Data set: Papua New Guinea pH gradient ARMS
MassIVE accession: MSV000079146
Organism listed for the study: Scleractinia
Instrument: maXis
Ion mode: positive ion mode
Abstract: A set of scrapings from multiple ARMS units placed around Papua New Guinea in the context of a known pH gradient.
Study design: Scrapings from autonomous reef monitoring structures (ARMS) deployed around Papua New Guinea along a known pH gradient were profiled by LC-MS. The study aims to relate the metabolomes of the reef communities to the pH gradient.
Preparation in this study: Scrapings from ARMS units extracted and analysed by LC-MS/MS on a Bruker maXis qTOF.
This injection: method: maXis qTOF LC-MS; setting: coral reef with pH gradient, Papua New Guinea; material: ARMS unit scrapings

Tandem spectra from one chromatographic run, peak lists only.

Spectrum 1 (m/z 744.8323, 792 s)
540.8896 80; 472.9034 86; 430.9116 53; 404.9142 58; 362.9283 24; 242.9222 50; 226.9518 100; 200.9548 25; 158.9643 27; 106.9495 28.

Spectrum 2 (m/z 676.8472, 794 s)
430.9222 19; 362.9158 13; 337.9269 15; 336.9248 47; 288.9219 26; 242.9282 39; 226.9503 70; 200.9525 100; 174.9316 23; 158.9679 19.

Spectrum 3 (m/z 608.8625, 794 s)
382.9125 9; 362.9224 15; 336.9268 18; 294.9452 10; 288.9189 13; 242.9149 11; 227.9544 10; 226.9483 34; 200.9520 100; 158.9618 22.

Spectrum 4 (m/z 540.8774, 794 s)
446.8999 14; 366.8944 12; 318.0157 12; 288.9226 18; 246.9411 14; 226.9520 22; 220.9300 26; 201.9504 12; 200.9510 100; 158.9629 29.

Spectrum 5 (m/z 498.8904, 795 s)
288.9210 36; 247.9482 11; 232.9121 13; 227.9616 15; 226.9503 99; 220.9685 12; 220.9358 26; 214.9132 20; 162.9336 11; 158.9635 100.

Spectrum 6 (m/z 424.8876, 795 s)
392.1902 11; 322.2926 11; 288.9270 18; 267.1110 11; 238.9396 14; 232.9181 11; 226.9466 11; 220.9348 100; 214.9127 31; 90.9779 26.

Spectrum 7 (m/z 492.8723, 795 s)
426.0127 13; 350.9110 13; 350.8826 11; 294.8625 11; 288.9188 54; 271.9041 12; 258.8939 14; 220.9337 100; 200.9515 11; 158.9649 16.

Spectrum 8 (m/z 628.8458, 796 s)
491.1533 8; 422.8719 9; 418.8745 9; 356.9091 14; 350.8944 21; 289.9298 8; 288.9217 100; 226.9502 37; 220.9340 12; 200.9477 11.

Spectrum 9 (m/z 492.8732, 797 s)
482.8195 17; 462.8571 17; 392.8700 16; 371.0630 18; 288.9209 95; 242.9511 16; 232.9374 16; 220.9354 100; 158.9615 21; 90.9782 17.

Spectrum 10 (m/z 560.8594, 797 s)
528.8123 13; 496.8350 14; 438.8687 13; 353.8582 12; 318.8744 13; 288.9213 66; 236.8661 13; 226.9481 37; 220.9342 100; 159.9705 13.

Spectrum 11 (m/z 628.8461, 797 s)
466.8993 10; 398.9014 11; 354.8942 16; 345.9141 11; 290.9397 10; 288.9219 100; 274.0886 12; 226.9517 20; 220.9333 20; 90.9736 10.

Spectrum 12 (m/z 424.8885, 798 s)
401.1764 15; 288.9393 15; 270.8780 17; 250.9376 20; 232.9308 21; 232.9242 22; 222.9463 15; 220.9331 100; 214.9179 35; 158.9621 18.
